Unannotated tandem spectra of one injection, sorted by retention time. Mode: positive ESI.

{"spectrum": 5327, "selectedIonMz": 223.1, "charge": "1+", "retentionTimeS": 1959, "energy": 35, "productMz": [183.0, 208.0, 210.0], "h": [16, 100, 8]}

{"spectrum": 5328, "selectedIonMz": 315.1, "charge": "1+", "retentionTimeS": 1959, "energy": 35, "productMz": [97.0, 123.3, 199.3, 219.2, 223.1, 251.1, 253.2, 256.9, 269.2, 270.1, 273.3, 274.1, 279.3, 286.9, 291.8, 294.5, 296.5, 297.1, 305.8, 306.8, 315.0], "h": [4, 10, 12, 4, 23, 8, 5, 5, 15, 12, 23, 33, 4, 10, 4, 9, 19, 100, 6, 6, 5]}

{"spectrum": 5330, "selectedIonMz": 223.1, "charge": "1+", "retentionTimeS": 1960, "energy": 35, "productMz": [207.0, 208.2, 209.1], "h": [100, 21, 8]}

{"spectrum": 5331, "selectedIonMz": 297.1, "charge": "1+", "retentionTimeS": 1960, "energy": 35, "productMz": [281.1], "h": [100]}

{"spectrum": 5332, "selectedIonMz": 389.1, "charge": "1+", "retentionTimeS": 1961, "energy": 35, "productMz": [149.0, 166.8, 223.2, 297.0, 325.3, 370.6, 371.3], "h": [10, 5, 5, 100, 6, 10, 10]}

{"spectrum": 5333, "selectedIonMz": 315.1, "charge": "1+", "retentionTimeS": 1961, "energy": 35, "productMz": [97.3, 223.2, 255.3, 257.3, 268.9, 270.1, 271.1, 273.3, 274.0, 277.4, 279.1, 285.2, 286.7, 287.4, 292.2, 296.3, 297.1, 299.5, 302.8, 314.9], "h": [9, 17, 13, 9, 14, 18, 8, 4, 38, 5, 8, 7, 6, 5, 8, 15, 100, 16, 14, 4]}

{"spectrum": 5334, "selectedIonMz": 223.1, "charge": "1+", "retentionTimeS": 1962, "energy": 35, "productMz": [182.9, 207.3, 208.1, 210.0], "h": [21, 10, 100, 10]}

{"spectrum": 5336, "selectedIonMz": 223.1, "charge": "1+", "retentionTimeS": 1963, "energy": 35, "productMz": [183.0, 207.1, 208.1, 209.0], "h": [5, 100, 20, 10]}

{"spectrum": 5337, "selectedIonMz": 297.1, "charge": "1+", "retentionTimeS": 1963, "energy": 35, "productMz": [281.1], "h": [100]}

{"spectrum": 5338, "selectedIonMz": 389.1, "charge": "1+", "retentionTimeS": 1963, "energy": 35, "productMz": [149.1, 167.0, 223.2, 297.0, 325.2, 370.9], "h": [8, 4, 5, 100, 4, 21]}

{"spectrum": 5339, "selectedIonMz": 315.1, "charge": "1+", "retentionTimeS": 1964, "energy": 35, "productMz": [219.4, 223.1, 257.2, 268.2, 269.2, 270.1, 272.9, 273.8, 279.2, 287.0, 296.9, 299.0], "h": [5, 5, 5, 5, 12, 16, 12, 18, 9, 6, 100, 6]}

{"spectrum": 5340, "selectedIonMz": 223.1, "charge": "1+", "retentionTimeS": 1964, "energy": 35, "productMz": [183.0, 207.1, 208.1, 210.1], "h": [20, 7, 100, 9]}

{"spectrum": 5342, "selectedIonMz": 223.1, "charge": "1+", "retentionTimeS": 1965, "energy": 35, "productMz": [183.0, 207.1, 208.0, 209.1], "h": [4, 100, 20, 10]}

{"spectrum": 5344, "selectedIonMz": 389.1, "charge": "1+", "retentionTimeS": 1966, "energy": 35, "productMz": [149.2, 166.7, 223.0, 281.0, 297.0, 325.3, 342.9, 370.9], "h": [12, 5, 6, 5, 100, 4, 4, 26]}

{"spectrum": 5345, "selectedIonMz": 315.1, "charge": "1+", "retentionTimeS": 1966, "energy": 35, "productMz": [97.3, 129.1, 175.1, 177.2, 223.0, 229.2, 247.2, 257.4, 269.2, 270.1, 273.4, 274.1, 280.3, 283.2, 285.3, 287.2, 296.5, 297.2, 299.3, 305.3], "h": [4, 4, 4, 5, 13, 5, 5, 7, 9, 10, 8, 44, 5, 10, 4, 16, 28, 100, 6, 8]}

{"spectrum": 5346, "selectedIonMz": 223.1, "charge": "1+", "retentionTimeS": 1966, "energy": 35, "productMz": [183.0, 207.0, 208.1, 210.1], "h": [17, 5, 100, 8]}

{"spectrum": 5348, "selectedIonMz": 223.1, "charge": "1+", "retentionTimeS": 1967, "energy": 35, "productMz": [207.1, 208.1, 209.1], "h": [100, 21, 9]}

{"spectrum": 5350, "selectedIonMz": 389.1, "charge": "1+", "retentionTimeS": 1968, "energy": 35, "productMz": [149.1, 166.7, 223.2, 281.2, 297.0, 325.1, 347.9, 370.9], "h": [11, 7, 7, 5, 100, 8, 5, 20]}

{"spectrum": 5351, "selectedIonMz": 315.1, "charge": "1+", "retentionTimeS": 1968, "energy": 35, "productMz": [151.3, 199.3, 223.2, 241.0, 251.1, 257.1, 269.0, 270.2, 273.8, 279.2, 286.6, 297.0, 305.9, 315.0], "h": [5, 5, 8, 5, 4, 4, 17, 15, 23, 7, 6, 100, 6, 5]}

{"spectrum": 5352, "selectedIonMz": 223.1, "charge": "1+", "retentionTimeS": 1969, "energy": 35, "productMz": [183.1, 207.2, 208.1, 210.0], "h": [19, 8, 100, 11]}

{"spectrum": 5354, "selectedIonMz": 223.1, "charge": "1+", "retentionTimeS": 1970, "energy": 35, "productMz": [183.1, 207.1, 208.1, 209.0], "h": [5, 100, 21, 8]}

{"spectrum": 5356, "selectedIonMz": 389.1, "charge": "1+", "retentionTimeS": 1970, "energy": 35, "productMz": [149.1, 166.9, 223.0, 296.9, 325.0, 326.1, 343.2, 347.8, 371.0], "h": [11, 5, 6, 100, 7, 4, 5, 5, 26]}

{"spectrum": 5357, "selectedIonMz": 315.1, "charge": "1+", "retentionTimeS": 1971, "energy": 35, "productMz": [148.3, 190.2, 211.5, 223.2, 228.2, 251.1, 252.2, 269.1, 270.3, 273.6, 274.2, 279.2, 287.2, 296.4, 297.1, 299.2], "h": [8, 4, 6, 7, 5, 7, 4, 24, 16, 40, 9, 7, 9, 38, 100, 4]}

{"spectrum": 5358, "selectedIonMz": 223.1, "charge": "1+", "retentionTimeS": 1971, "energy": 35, "productMz": [183.0, 208.0, 210.1], "h": [21, 100, 9]}

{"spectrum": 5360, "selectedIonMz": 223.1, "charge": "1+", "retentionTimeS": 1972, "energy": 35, "productMz": [183.1, 207.1, 208.1, 209.1], "h": [4, 100, 22, 10]}

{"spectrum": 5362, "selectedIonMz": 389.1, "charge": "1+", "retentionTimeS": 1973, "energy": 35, "productMz": [149.2, 166.8, 223.2, 297.0, 325.1, 343.2, 370.6, 371.2], "h": [9, 6, 8, 100, 4, 5, 8, 10]}

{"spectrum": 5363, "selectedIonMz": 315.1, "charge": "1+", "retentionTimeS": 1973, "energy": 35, "productMz": [171.0, 193.3, 210.7, 216.8, 219.4, 223.0, 243.3, 251.3, 252.2, 269.1, 271.3, 273.7, 279.2, 283.1, 286.9, 296.6, 297.2, 298.8, 302.8, 304.1, 305.8], "h": [5, 7, 8, 10, 4, 6, 5, 6, 9, 28, 11, 42, 11, 9, 7, 25, 100, 11, 4, 5, 7]}

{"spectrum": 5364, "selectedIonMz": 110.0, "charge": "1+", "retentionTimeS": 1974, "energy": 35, "productMz": [89.7, 98.5], "h": [100, 17]}

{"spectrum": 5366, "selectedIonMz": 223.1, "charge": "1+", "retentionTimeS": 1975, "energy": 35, "productMz": [183.0, 207.1, 208.1, 209.1], "h": [4, 100, 19, 9]}

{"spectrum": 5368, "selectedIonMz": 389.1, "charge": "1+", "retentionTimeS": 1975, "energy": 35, "productMz": [149.1, 166.9, 297.0, 325.0, 343.3, 353.2, 371.0, 372.2], "h": [10, 7, 100, 4, 5, 5, 26, 4]}

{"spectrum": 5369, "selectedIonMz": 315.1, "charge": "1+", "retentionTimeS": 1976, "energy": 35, "productMz": [97.2, 169.2, 187.1, 201.1, 215.2, 223.1, 236.1, 240.6, 243.4, 251.1, 252.2, 255.3, 269.2, 270.3, 273.9, 278.8, 287.3, 294.8, 296.5, 297.2, 298.9, 306.6], "h": [5, 5, 5, 5, 8, 25, 5, 7, 9, 6, 12, 6, 30, 13, 41, 9, 6, 7, 17, 100, 11, 6]}

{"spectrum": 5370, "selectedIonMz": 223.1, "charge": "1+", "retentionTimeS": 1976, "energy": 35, "productMz": [182.9, 207.4, 208.1, 210.1], "h": [23, 13, 100, 10]}

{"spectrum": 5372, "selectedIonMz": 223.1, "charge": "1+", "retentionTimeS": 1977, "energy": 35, "productMz": [207.1, 208.1, 209.1], "h": [100, 18, 9]}

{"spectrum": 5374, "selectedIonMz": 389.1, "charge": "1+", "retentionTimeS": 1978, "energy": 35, "productMz": [149.2, 166.9, 223.2, 296.9, 325.0, 371.0], "h": [12, 6, 7, 100, 6, 22]}

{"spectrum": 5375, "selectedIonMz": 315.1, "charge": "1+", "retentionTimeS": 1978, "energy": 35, "productMz": [183.2, 223.2, 252.2, 254.2, 269.1, 273.2, 273.9, 279.2, 281.1, 283.3, 285.9, 287.0, 295.0, 297.0, 298.4], "h": [5, 11, 5, 5, 18, 12, 19, 7, 4, 4, 8, 7, 4, 100, 5]}

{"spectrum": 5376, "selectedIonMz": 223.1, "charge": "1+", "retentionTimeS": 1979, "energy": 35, "productMz": [182.9, 207.2, 208.1, 210.0], "h": [20, 7, 100, 10]}

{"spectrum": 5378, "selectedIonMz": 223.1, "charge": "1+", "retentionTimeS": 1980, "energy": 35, "productMz": [207.1, 208.1, 209.1], "h": [100, 21, 9]}

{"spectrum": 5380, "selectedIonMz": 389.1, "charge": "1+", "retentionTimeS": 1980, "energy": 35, "productMz": [149.2, 166.9, 223.2, 281.1, 296.4, 297.1, 325.2, 343.2, 371.2], "h": [13, 7, 7, 6, 4, 100, 6, 8, 21]}

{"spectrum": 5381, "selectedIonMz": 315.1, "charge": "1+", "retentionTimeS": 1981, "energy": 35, "productMz": [223.2, 227.1, 269.0, 270.2, 273.7, 279.2, 285.4, 297.0], "h": [6, 4, 12, 8, 24, 9, 4, 100]}

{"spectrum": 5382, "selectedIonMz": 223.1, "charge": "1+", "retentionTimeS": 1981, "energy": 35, "productMz": [183.0, 208.0, 210.1], "h": [19, 100, 9]}

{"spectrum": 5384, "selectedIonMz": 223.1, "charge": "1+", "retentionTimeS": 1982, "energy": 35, "productMz": [207.1, 208.1, 209.1], "h": [100, 20, 9]}

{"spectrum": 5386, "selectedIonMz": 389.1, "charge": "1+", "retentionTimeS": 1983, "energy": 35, "productMz": [149.1, 167.0, 223.1, 281.1, 297.0, 342.9, 353.1, 371.0], "h": [14, 6, 11, 5, 100, 8, 5, 27]}

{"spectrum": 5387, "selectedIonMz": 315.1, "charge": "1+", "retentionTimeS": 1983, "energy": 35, "productMz": [223.2, 255.6, 269.8, 273.8, 291.0, 297.0, 298.3, 305.6], "h": [5, 7, 11, 28, 4, 100, 5, 13]}

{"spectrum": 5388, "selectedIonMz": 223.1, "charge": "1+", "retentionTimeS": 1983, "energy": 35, "productMz": [183.0, 207.0, 208.1, 210.1], "h": [19, 7, 100, 10]}

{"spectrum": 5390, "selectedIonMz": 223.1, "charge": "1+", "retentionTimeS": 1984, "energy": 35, "productMz": [183.1, 207.1, 208.1, 209.1], "h": [4, 100, 22, 9]}

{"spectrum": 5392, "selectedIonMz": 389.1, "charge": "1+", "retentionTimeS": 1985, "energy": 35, "productMz": [133.1, 149.2, 166.8, 223.1, 297.1, 370.5, 371.2], "h": [4, 9, 6, 7, 100, 7, 18]}

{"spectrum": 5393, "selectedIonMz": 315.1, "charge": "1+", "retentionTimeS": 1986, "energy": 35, "productMz": [217.2, 223.1, 244.2, 245.2, 257.2, 269.2, 273.2, 274.1, 297.1, 299.2, 306.2], "h": [4, 5, 4, 4, 6, 15, 9, 25, 100, 7, 11]}

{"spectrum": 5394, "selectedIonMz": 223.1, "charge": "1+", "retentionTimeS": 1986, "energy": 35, "productMz": [183.0, 207.0, 208.1, 210.1], "h": [20, 6, 100, 8]}

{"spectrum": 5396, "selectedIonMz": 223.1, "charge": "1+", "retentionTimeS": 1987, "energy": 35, "productMz": [183.0, 207.1, 208.1, 209.1], "h": [5, 100, 20, 9]}

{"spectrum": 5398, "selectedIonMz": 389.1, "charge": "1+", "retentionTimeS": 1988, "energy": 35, "productMz": [149.2, 166.8, 223.1, 281.2, 297.1, 325.1, 343.1, 347.8, 370.0, 371.1], "h": [14, 6, 6, 5, 100, 7, 6, 5, 5, 21]}

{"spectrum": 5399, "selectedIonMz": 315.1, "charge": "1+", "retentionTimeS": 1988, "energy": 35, "productMz": [185.3, 223.0, 269.1, 270.2, 273.4, 274.0, 297.1, 299.0], "h": [7, 11, 11, 8, 18, 16, 100, 6]}

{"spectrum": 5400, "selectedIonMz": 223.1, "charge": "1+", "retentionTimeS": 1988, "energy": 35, "productMz": [183.0, 207.1, 208.1, 210.0], "h": [21, 6, 100, 9]}

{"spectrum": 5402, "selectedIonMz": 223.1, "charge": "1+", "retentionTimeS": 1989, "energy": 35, "productMz": [207.0, 208.1, 209.1], "h": [100, 19, 9]}

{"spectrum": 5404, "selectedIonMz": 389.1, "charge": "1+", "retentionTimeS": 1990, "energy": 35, "productMz": [149.1, 166.9, 223.2, 297.0, 325.3, 371.1], "h": [10, 8, 7, 100, 4, 24]}

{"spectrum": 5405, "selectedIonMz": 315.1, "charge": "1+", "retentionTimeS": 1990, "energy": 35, "productMz": [217.2, 256.9, 270.2, 273.9, 279.1, 287.3, 297.0, 299.0, 306.1], "h": [8, 6, 4, 35, 7, 5, 100, 6, 10]}

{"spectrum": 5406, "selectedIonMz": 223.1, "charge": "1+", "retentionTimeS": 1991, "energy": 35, "productMz": [183.0, 208.0, 210.1], "h": [22, 100, 10]}

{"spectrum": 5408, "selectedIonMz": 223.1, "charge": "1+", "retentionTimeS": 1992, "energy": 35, "productMz": [183.0, 207.1, 208.1, 209.1], "h": [4, 100, 21, 8]}

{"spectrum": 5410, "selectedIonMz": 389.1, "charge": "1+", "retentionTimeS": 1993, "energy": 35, "productMz": [149.1, 166.9, 223.2, 297.0, 347.9, 371.0], "h": [13, 5, 9, 100, 6, 31]}

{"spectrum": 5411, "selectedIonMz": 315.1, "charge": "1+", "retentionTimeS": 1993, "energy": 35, "productMz": [223.2, 252.1, 269.1, 270.3, 273.8, 279.5, 287.3, 296.1, 297.0], "h": [7, 6, 8, 5, 31, 10, 4, 7, 100]}

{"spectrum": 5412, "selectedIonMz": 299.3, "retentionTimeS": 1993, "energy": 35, "productMz": [100.0, 281.1, 283.0], "h": [23, 9, 100]}

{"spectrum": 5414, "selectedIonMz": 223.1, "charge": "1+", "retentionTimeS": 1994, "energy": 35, "productMz": [183.0, 207.1, 208.1, 209.1], "h": [4, 100, 19, 10]}

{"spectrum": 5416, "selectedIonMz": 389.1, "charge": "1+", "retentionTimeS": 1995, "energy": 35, "productMz": [149.2, 167.0, 223.2, 297.1, 370.9], "h": [12, 12, 7, 100, 24]}

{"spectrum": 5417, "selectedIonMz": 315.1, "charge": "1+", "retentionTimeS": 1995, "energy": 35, "productMz": [217.3, 223.3, 244.2, 255.2, 256.2, 269.1, 270.2, 273.5, 274.1, 285.3, 291.9, 294.3, 296.6, 297.2, 299.1], "h": [5, 9, 5, 7, 4, 23, 10, 12, 21, 6, 5, 4, 43, 100, 8]}

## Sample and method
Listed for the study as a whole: Physcomitrium patens, blank sample
Acquired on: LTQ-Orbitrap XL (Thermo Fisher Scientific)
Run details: strain: Gransden; tissue: gametophore; treatment: 14C treatment
Study: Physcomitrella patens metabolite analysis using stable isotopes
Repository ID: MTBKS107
